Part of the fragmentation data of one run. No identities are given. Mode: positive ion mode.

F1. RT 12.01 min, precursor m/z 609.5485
327.227 (100), 328.234 (28), 606.467 (25), 606.644 (25), 607.614 (17), 235.129 (17), 282.312 (17), 283.262 (17), 406.949 (15), 329.241 (15)

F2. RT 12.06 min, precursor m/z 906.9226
226.952 (100), 362.925 (34), 634.882 (32), 770.851 (25), 158.964 (16), 498.905 (14), 430.912 (12), 294.942 (12), 702.868 (10), 333.157 (9)

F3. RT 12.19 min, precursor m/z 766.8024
226.952 (100), 566.887 (31), 498.904 (31), 362.924 (28), 430.916 (24), 158.964 (21), 764.704 (19), 499.905 (11), 522.594 (10), 702.870 (10)

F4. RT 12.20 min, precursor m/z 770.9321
226.950 (100), 498.898 (53), 430.915 (42), 566.889 (37), 634.875 (23), 362.926 (22), 158.964 (19), 766.727 (18), 702.863 (17), 768.731 (14)

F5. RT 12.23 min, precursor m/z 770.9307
226.950 (100), 498.900 (52), 158.963 (39), 430.916 (33), 362.925 (26), 566.890 (14), 634.873 (14), 766.730 (13), 227.957 (13), 357.160 (9)

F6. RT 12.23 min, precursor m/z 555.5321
279.190 (100), 552.603 (58), 226.952 (55), 352.902 (51), 553.377 (50), 254.280 (45), 362.923 (39), 541.000 (35), 552.393 (34), 311.291 (32)

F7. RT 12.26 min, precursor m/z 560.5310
560.526 (100), 557.483 (92), 558.472 (61), 558.569 (56), 524.833 (54), 188.905 (48), 405.097 (41), 348.862 (38), 287.202 (38), 558.416 (38)

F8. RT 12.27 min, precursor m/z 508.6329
226.950 (100), 506.553 (89), 256.303 (88), 270.309 (64), 439.162 (64), 254.281 (61), 505.318 (52), 301.178 (46), 492.667 (46), 493.520 (44)

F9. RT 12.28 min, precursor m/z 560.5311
557.487 (100), 558.557 (86), 226.954 (66), 353.909 (62), 362.926 (62), 558.485 (61), 112.128 (60), 284.907 (56), 268.137 (52), 162.996 (50)

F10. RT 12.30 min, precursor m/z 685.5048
362.922 (100), 407.254 (52), 637.540 (50), 151.080 (47), 158.960 (46), 595.244 (45), 90.973 (45), 649.452 (43), 203.071 (42), 683.552 (41)

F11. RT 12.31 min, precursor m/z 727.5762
685.437 (100), 686.440 (51), 687.443 (13), 226.950 (7), 725.594 (4), 688.453 (4), 270.976 (3), 320.858 (3)

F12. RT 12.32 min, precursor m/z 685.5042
226.950 (100), 317.981 (89), 484.746 (84), 272.196 (81), 163.077 (79), 497.267 (76), 682.669 (73), 185.132 (71), 389.979 (71), 139.914 (70)

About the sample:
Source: Cyanobacteria
Instrument: maXis
Preparation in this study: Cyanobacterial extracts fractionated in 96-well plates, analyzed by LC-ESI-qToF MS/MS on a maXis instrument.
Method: LC-ESI-qToF MS/MS, maXis
Data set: Cyanobacteria
